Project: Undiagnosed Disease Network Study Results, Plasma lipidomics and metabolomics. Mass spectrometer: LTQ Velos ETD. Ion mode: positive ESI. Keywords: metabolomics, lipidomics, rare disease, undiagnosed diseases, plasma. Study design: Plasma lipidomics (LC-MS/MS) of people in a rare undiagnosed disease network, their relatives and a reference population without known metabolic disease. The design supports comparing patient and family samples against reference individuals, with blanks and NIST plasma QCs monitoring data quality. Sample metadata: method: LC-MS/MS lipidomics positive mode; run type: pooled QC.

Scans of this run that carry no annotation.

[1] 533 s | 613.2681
mz  abundance
175.016  238
181.026  847
189.031  598
227.047  641
231.079  127
239.047  226
241.063  216
245.094  925
257.058  232
283.109  1312
297.126  310
313.120  10000
327.136  296
353.188  165
369.183  2834
383.199  172
501.144  724
557.207  6758
613.269  2747

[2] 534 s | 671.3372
mz  abundance
181.026  1456
182.029  446
189.031  235
245.095  491
246.097  416
283.109  598
284.113  675
313.120  1288
314.124  1416
315.126  1046
340.173  202
369.183  3416
370.186  5581
371.188  4446
503.151  223
557.207  336
558.211  2015
559.212  4480
613.269  225
614.272  2888
615.275  10000
671.335  5967

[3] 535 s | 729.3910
mz  abundance
327.093  3327
425.283  941
447.112  2991
525.348  586
527.184  934
613.361  645
614.264  690
631.443  1028
641.146  993
643.383  687
644.363  6060
661.362  763
669.252  2468
670.377  7539
671.296  10000
683.352  617
685.491  960
693.377  1736
700.407  756
710.683  1895
711.460  2657
712.607  1673

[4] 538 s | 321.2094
mz  abundance
126.970  581
133.025  889
137.180  560
152.015  631
191.171  1052
193.203  1115
195.156  1395
197.182  692
198.062  859
203.120  591
207.162  645
223.251  680
233.213  1050
237.234  786
261.298  1124
263.292  1305
279.263  1344
280.091  809
285.294  1597
289.251  624
303.314  10000
304.069  1122

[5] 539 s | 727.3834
mz  abundance
183.999  1934
327.317  5955
328.248  4332
341.058  2237
445.139  2940
507.343  1554
593.311  2102
597.365  2399
624.265  2063
633.349  1869
637.557  2044
641.737  2100
653.430  1713
667.392  4053
668.686  5777
669.425  10000
683.400  2250
688.487  1526
689.465  1728
691.498  3444
698.556  2548
709.628  2126

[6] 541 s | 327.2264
mz  abundance
89.002  1477
121.107  2686
123.138  1969
124.994  1130
132.975  3606
136.997  2419
139.015  1487
174.988  1378
195.118  2067
197.028  3481
231.248  1531
237.219  1918
239.252  2585
251.021  9053
253.119  2812
265.176  2139
266.231  2299
267.191  3865
282.308  1058
285.255  4355
308.366  1371
309.199  10000

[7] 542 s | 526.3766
mz  abundance
183.991  2629
184.982  1003
185.974  523
506.272  385
507.317  3718
508.263  10000

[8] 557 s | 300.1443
mz  abundance
122.004  193
130.094  663
151.022  443
167.972  560
177.111  375
186.159  583
198.074  488
209.168  511
214.099  409
236.956  294
241.091  424
243.176  1708
254.250  768
255.852  1750
257.178  378
258.262  283
264.330  1809
267.211  393
271.882  313
277.004  367
282.241  10000
283.145  4531

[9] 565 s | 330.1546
mz  abundance
92.104  610
145.042  933
165.136  272
169.056  342
171.084  255
186.038  3513
187.037  288
198.170  368
207.058  10000
225.162  256
252.175  675
256.137  284
258.073  310
264.299  300
268.253  1714
269.334  894
270.203  442
271.113  890
272.175  535
311.293  866
312.177  1610
313.162  2449

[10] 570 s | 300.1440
mz  abundance
79.089  696
86.101  193
95.090  272
113.058  430
117.143  868
129.097  182
154.903  245
168.073  779
186.083  601
203.913  425
217.271  316
228.260  250
240.142  1060
252.724  332
254.198  2286
258.072  325
259.258  334
268.277  724
272.928  367
281.302  344
282.183  4849
283.164  10000

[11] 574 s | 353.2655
mz  abundance
95.095  1545
109.061  3274
111.050  2102
123.048  6191
125.070  1781
137.154  3074
149.166  1549
151.115  5522
165.137  2727
179.208  1606
193.102  4084
219.262  1589
221.181  1780
230.210  9087
275.172  1799
295.307  3374
307.243  1680
317.385  3562
321.335  1331
335.246  10000
336.259  1934
353.262  6567

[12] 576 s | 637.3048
mz  abundance
184.071  116
306.934  450
313.179  147
315.078  251
337.037  1532
363.137  272
371.138  227
391.087  133
393.030  4514
412.989  660
449.149  340
469.138  998
525.127  1733
552.147  143
577.416  223
581.195  10000
619.382  234
620.435  181

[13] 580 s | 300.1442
mz  abundance
74.056  254
114.044  293
148.886  572
164.855  178
168.077  1161
169.092  152
175.184  542
175.982  138
194.159  510
224.183  984
240.015  865
241.218  376
242.266  382
243.116  196
253.192  604
258.971  217
264.977  745
269.256  333
280.270  488
282.126  9282
283.135  10000
283.790  1222

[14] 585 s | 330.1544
mz  abundance
100.017  381
145.191  720
168.988  635
186.046  1635
187.128  496
207.024  10000
225.190  414
253.074  417
255.269  775
256.127  677
258.156  1025
267.109  398
268.284  2334
269.314  993
270.168  603
271.094  543
272.054  710
295.182  858
298.209  341
311.172  828
312.172  2644
313.103  2484

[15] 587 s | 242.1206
mz  abundance
113.923  736
132.845  733
139.087  1049
139.997  286
151.136  345
152.123  421
153.088  552
156.985  597
166.167  311
168.051  818
180.045  407
182.048  5537
183.007  1129
184.198  303
200.120  1174
201.159  620
205.238  1440
206.098  972
214.224  1093
215.221  866
224.184  10000
225.147  8550

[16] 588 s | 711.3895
mz  abundance
167.854  213
175.179  208
184.073  281
358.189  186
369.182  10000
398.026  226
447.169  2981
492.708  177
597.264  386
621.307  471
653.330  404
653.414  238
706.308  225

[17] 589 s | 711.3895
mz  abundance
369.068  1833
411.406  150
447.108  500
489.309  177
499.854  125
591.233  109
597.228  431
613.194  261
625.989  386
635.381  107
637.251  107
651.121  368
652.411  1262
653.241  10000
654.063  262
667.078  155
675.318  239
676.491  191
679.322  205
693.385  688

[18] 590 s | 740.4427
mz  abundance
184.073  10000
198.089  338
213.126  544
227.200  453
286.968  278
302.063  263
309.279  1368
344.079  222
369.182  1376
447.167  378
458.998  343
549.273  977
550.293  522
594.690  263
607.224  264
680.101  255

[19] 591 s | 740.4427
mz  abundance
183.982  412
309.259  847
369.140  1898
447.186  289
467.365  239
550.349  425
551.399  286
642.264  363
653.288  10000
655.281  562
677.245  192
680.582  290
681.506  274
682.478  371
702.431  317
704.489  353
705.368  307
710.647  357
713.310  199
721.645  517
722.447  626
723.458  1035

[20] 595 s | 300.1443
mz  abundance
88.112  272
90.895  234
97.019  261
105.984  501
137.867  678
151.014  509
159.016  674
172.192  615
180.205  338
180.838  750
225.096  596
226.193  493
237.162  526
240.005  1384
241.143  776
258.058  412
259.101  444
264.108  875
264.990  606
281.714  1566
283.245  10000
285.201  707

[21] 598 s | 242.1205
mz  abundance
57.999  144
83.097  364
109.137  1595
127.009  291
131.010  803
133.091  825
137.146  633
146.076  407
154.185  192
155.180  476
169.194  1993
170.086  185
182.011  10000
183.077  3076
184.033  587
185.165  646
200.104  2184
200.851  272
206.264  803
214.160  2277
219.089  266
233.143  621

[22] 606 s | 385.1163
mz  abundance
147.066  238
149.045  1232
163.061  10000
167.055  108
181.071  1947
237.080  522
281.051  2393
297.046  382
299.062  1683
385.117  391

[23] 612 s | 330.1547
mz  abundance
123.010  425
145.009  409
155.091  396
165.002  528
169.001  424
186.046  4019
187.102  410
207.138  10000
235.200  334
244.870  366
250.797  582
252.068  334
253.143  424
258.270  610
259.228  478
268.304  1656
269.310  1238
272.108  1815
295.093  352
311.252  1216
312.269  2998
313.173  2361

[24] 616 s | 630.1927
mz  abundance
265.323  1900
345.136  1281
351.121  1346
357.103  1518
371.139  1771
373.116  2703
377.277  1729
446.177  1341
500.309  1225
510.249  3339
537.185  1254
545.178  5682
567.294  2361
569.427  2056
570.524  1373
571.396  1728
572.388  3061
573.344  1633
594.917  1825
611.514  7544
612.375  10000
613.429  3402

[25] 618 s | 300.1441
mz  abundance
86.080  704
89.992  523
95.108  1233
97.079  745
114.081  2363
124.052  1046
137.108  669
143.031  548
159.971  1473
168.000  598
179.158  1052
226.090  412
240.277  1636
255.301  427
258.326  988
259.268  542
265.241  736
270.107  1572
271.787  641
273.039  731
282.218  8022
283.248  10000

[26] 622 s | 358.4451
mz  abundance
229.924  427
267.969  1634
269.967  3171
300.845  1115
317.862  311
318.857  10000
328.853  5503

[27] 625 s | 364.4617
mz  abundance
163.085  1459
166.022  1264
221.105  1332
265.035  907
277.157  1014
290.346  1190
301.802  891
304.230  1550
305.208  899
306.251  1638
307.067  1505
318.166  1675
319.354  1209
321.890  1348
323.090  1676
328.307  2234
336.867  1381
341.193  1501
346.124  10000
347.140  6960
348.278  763
354.736  1095

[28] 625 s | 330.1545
mz  abundance
145.097  910
165.009  361
181.189  445
186.048  2446
187.101  641
187.937  302
197.066  425
207.076  10000
254.284  307
255.182  558
256.143  291
258.129  461
260.224  324
267.323  576
268.187  3328
271.297  306
272.141  1016
294.125  331
295.182  643
311.241  848
312.216  3022
313.162  3083

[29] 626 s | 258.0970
mz  abundance
104.046  345
116.013  533
156.125  892
158.098  352
168.042  1626
169.034  475
172.120  1453
181.065  1462
182.108  773
184.019  839
185.047  1334
185.998  1389
187.210  374
189.118  390
198.247  852
198.968  514
211.254  444
212.045  1550
212.977  577
226.153  1108
240.047  2247
241.007  10000

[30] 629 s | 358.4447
mz  abundance
140.998  2237
145.140  2319
156.128  1764
167.215  2356
172.996  1680
184.192  2513
191.024  1647
210.222  2769
211.090  3905
216.273  2194
220.932  2356
226.999  6487
266.233  2543
270.195  2664
271.095  2250
278.336  2082
298.174  6987
299.042  8720
300.101  3390
327.139  5194
340.232  10000
341.378  8138

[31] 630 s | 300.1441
mz  abundance
106.037  288
136.996  451
143.065  1301
193.200  322
207.029  495
212.236  598
225.128  180
232.194  891
234.112  355
240.084  147
245.115  602
255.962  234
270.993  625
282.264  6411
283.198  10000
294.111  788

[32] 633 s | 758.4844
mz  abundance
142.843  332
149.045  517
184.073  10000
221.084  461
281.051  1006
283.266  496
299.061  1278
316.251  290
341.019  680
355.070  483
357.149  652
359.029  656
398.264  286
415.038  851
429.087  522
491.419  289
503.105  334
575.428  6646
589.130  288
699.420  3518
699.914  584
701.379  325

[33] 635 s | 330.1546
mz  abundance
145.105  710
186.058  1206
258.098  116
330.156  10000

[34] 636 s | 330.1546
mz  abundance
73.093  323
136.981  369
141.050  575
145.114  1126
165.103  843
183.011  809
185.961  4011
207.050  10000
208.112  386
209.142  332
213.206  389
253.124  436
255.085  813
256.204  841
258.121  592
268.304  1754
269.254  720
271.149  372
272.229  819
311.279  424
312.283  1770
313.227  2673

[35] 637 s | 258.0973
mz  abundance
82.079  223
84.114  569
111.089  804
114.040  401
117.107  490
119.122  329
185.960  1183
198.010  1170
199.050  506
200.023  457
212.002  317
213.240  1466
215.041  328
217.091  1259
222.251  305
223.236  465
226.171  333
228.200  750
229.149  626
238.796  618
240.248  7607
241.086  10000

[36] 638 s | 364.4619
mz  abundance
99.048  1835
123.090  1129
153.058  1146
194.109  1256
195.061  1768
222.217  1324
252.126  1895
277.183  3232
283.017  1340
290.189  1405
294.313  1247
301.896  1254
304.200  3118
305.213  3354
306.173  1609
307.194  2625
308.068  1462
318.097  1024
323.189  2230
328.249  1270
346.185  10000
347.144  9673

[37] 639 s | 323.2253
mz  abundance
123.033  1542
153.105  700
167.135  660
169.154  676
175.211  693
179.197  815
193.110  818
208.967  1360
221.190  1089
235.225  1160
245.201  636
249.187  600
259.290  636
262.301  1599
263.217  2710
265.230  2208
277.292  2113
281.241  776
287.214  1683
291.261  657
305.240  10000
306.200  2056

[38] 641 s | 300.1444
mz  abundance
111.076  965
113.012  1058
114.013  372
120.942  631
123.126  862
125.097  538
127.044  886
128.109  901
136.983  773
146.937  530
154.998  901
163.139  1064
211.023  865
214.218  428
226.052  609
240.064  871
241.060  1195
254.116  1133
258.259  940
264.165  2161
282.196  2438
283.199  10000

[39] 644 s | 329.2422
mz  abundance
80.044  1289
123.037  2004
124.965  1034
137.021  4275
145.096  881
181.147  2629
183.076  3413
186.037  4727
195.085  2979
196.982  3821
211.186  1298
229.109  752
239.286  1346
250.984  3049
252.987  3931
255.163  8931
268.232  9253
269.173  2961
271.167  1158
283.204  2070
288.188  967
311.301  10000

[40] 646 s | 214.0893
mz  abundance
83.049  379
96.105  674
108.106  966
108.980  495
111.094  439
112.110  377
114.146  621
115.957  448
122.070  410
137.951  850
139.042  313
152.127  760
154.036  656
155.077  436
156.058  2607
157.834  1153
167.990  543
172.128  900
179.170  2100
186.135  754
196.073  4885
197.078  10000

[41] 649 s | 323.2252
mz  abundance
95.126  411
109.034  567
122.962  1114
165.107  412
174.964  564
191.033  701
193.189  781
209.180  695
217.160  422
221.122  552
223.101  670
239.157  457
251.238  628
262.259  1376
263.195  2104
265.274  1155
277.164  939
281.226  826
287.261  924
288.023  644
305.288  10000
306.361  1442

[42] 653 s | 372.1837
mz  abundance
116.123  1107
130.009  1105
133.151  1632
137.041  1168
186.104  4393
206.950  1250
208.102  975
216.752  1066
242.227  2156
258.220  1616
259.144  1458
269.276  1919
280.290  1106
284.178  2591
285.138  1179
309.130  1508
310.385  2245
313.287  2068
314.227  3149
354.294  6097
355.165  10000
356.169  4686

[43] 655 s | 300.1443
mz  abundance
111.944  166
128.104  473
157.929  893
167.027  374
168.113  856
169.132  318
170.065  1827
210.222  673
240.020  3149
240.996  853
254.135  2014
264.238  346
265.205  1473
281.256  177
282.181  6948
283.114  10000

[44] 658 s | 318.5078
mz  abundance
79.106  503
108.064  1440
110.098  3831
111.058  10000
112.138  1131
121.120  466
124.149  1418
126.151  1323
127.105  3164
138.010  729
140.150  1157
143.188  2656
155.185  460
190.186  585
196.094  383
197.204  624
254.179  581
258.246  781
261.211  404
270.769  457

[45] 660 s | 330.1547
mz  abundance
136.855  751
165.124  759
169.067  1615
181.060  580
186.112  3274
187.011  391
207.240  10000
239.145  545
254.225  417
256.190  1210
258.220  501
268.217  2971
270.193  817
271.190  677
272.233  1389
293.972  479
295.238  829
303.092  461
311.233  545
312.219  4290
313.178  3323
315.377  504

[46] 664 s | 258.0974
mz  abundance
100.130  938
104.029  826
119.108  592
137.019  497
138.169  746
143.110  493
151.105  637
153.172  507
157.089  577
163.126  709
171.048  770
175.047  516
186.067  1782
189.925  438
191.083  540
198.209  1963
199.133  1965
215.203  669
223.172  1896
240.168  5708
241.138  10000
241.765  449

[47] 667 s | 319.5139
mz  abundance
99.044  1087
111.150  1501
112.145  1588
127.075  2280
134.992  842
137.072  2556
142.994  1003
177.160  1086
191.055  1957
207.073  2688
231.150  994
237.217  1659
260.211  1008
262.296  1037
263.217  872
267.176  584
276.049  1891
278.831  2871
283.099  1060
296.899  1278
301.123  10000
302.241  4788

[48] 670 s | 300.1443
mz  abundance
95.079  433
167.112  331
179.085  395
181.189  850
184.114  1064
185.138  602
199.236  707
204.037  201
205.092  495
215.143  484
222.227  1203
223.861  790
232.101  396
240.132  1409
244.251  1150
244.973  520
258.195  1190
265.258  1097
268.120  240
272.197  2222
282.188  6729
283.125  10000

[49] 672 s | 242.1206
mz  abundance
113.130  654
115.056  688
133.124  652
142.075  2942
143.179  674
152.987  1438
165.183  1295
167.058  829
169.103  964
182.072  7549
182.963  2329
184.122  1046
195.113  997
196.105  3398
197.039  1155
198.900  631
200.091  2166
213.055  839
223.088  1281
224.038  10000
225.161  5093
233.054  761

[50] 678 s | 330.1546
mz  abundance
73.073  381
81.111  244
145.068  1283
169.026  294
182.079  290
186.044  3164
187.197  1011
207.052  10000
213.132  235
245.161  442
255.128  663
258.122  376
267.230  350
268.232  2812
269.188  1912
270.184  1122
271.173  440
272.092  1748
284.196  255
295.370  934
312.201  1760
313.197  4031

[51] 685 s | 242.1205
mz  abundance
81.016  551
98.080  886
114.010  676
122.090  599
123.100  873
125.004  526
139.103  522
154.094  507
163.997  1243
170.082  515
182.084  10000
184.219  1027
196.149  851
197.090  639
199.076  1096
200.076  3640
201.151  1541
205.259  714
206.154  1727
207.069  3560
224.165  6909
225.177  3523

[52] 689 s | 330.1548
mz  abundance
100.106  441
137.038  522
145.087  673
149.073  388
186.111  4729
187.116  781
207.155  10000
255.178  418
256.161  556
258.218  1105
267.112  618
268.252  3047
270.239  1667
272.208  1204
283.062  471
288.182  436
293.259  381
295.184  916
311.328  816
312.210  1726
313.150  3044
320.800  449

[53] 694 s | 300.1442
mz  abundance
99.021  1588
100.049  753
109.010  1946
110.066  513
141.117  457
153.094  528
162.876  961
175.164  553
196.155  1656
197.170  369
214.176  692
217.267  531
240.255  1099
242.248  2546
257.110  2029
258.255  4041
268.086  1489
271.219  596
272.133  448
273.335  1323
282.154  5420
283.238  10000

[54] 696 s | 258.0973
mz  abundance
124.105  765
128.054  1418
137.130  575
137.940  1681
147.148  484
166.961  931
167.953  669
182.065  523
184.038  809
185.093  1361
186.035  501
190.084  2344
199.005  5586
201.018  934
212.257  2262
213.139  3337
220.192  403
222.032  937
223.195  1566
239.276  705
240.227  8657
241.111  10000

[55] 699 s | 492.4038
mz  abundance
95.085  3181
97.064  2735
99.028  2254
115.076  2781
127.918  2143
131.056  2099
133.087  2802
204.980  4057
222.992  3122
317.108  3340
322.818  2784
323.226  10000
335.115  3187
343.126  2737
372.165  6615
382.186  4443
390.803  2794
469.451  2229
474.194  4420

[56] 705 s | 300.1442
mz  abundance
105.941  635
113.019  446
123.993  1528
129.073  490
152.108  936
159.847  620
168.104  612
185.903  823
196.130  417
198.927  648
200.056  403
205.076  838
213.182  739
225.949  2957
240.169  1350
242.191  399
257.111  706
257.930  547
259.115  1483
266.037  1003
273.268  506
283.133  10000

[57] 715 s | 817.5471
mz  abundance
219.045  970
538.178  206
574.769  273
576.118  10000
631.241  964
632.211  8062
688.177  1296
800.518  329

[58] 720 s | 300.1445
mz  abundance
98.073  634
109.080  283
148.940  555
167.899  473
181.120  504
201.195  375
205.049  1306
206.105  812
208.106  603
211.214  681
214.970  501
229.288  498
236.191  487
239.284  681
240.139  894
243.107  1677
255.096  703
259.850  994
264.262  787
265.325  1782
282.150  4314
283.174  10000

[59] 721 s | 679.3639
mz  abundance
255.279  756
343.177  763
419.256  826
543.345  860
593.599  1226
594.270  1381
595.040  1192
605.413  2375
616.467  937
617.477  969
619.220  3987
620.359  1348
621.343  4148
623.382  3503
633.331  911
643.316  2329
644.355  1030
650.287  917
660.449  2661
661.408  10000
662.400  8882
663.333  1064

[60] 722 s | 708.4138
mz  abundance
362.177  425
406.284  438
423.201  544
476.101  615
560.360  538
573.439  677
578.119  1005
591.692  439
594.289  451
620.733  673
621.354  10000
622.465  858
623.368  1339
626.794  730
643.292  681
645.340  1041
648.344  1598
672.355  710
673.588  1317
690.535  1438
691.486  808
697.668  999

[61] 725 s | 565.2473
mz  abundance
159.018  133
185.126  106
215.026  385
222.989  144
241.086  359
243.085  155
271.096  1050
279.000  682
335.050  2104
452.989  714
509.078  10000
547.441  174

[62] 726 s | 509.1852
mz  abundance
222.977  1283
236.993  418
237.977  391
241.071  126
279.027  844
297.125  188
397.050  553
453.047  10000
459.047  158
460.034  2008

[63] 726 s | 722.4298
mz  abundance
102.128  10000
133.086  194
184.073  184
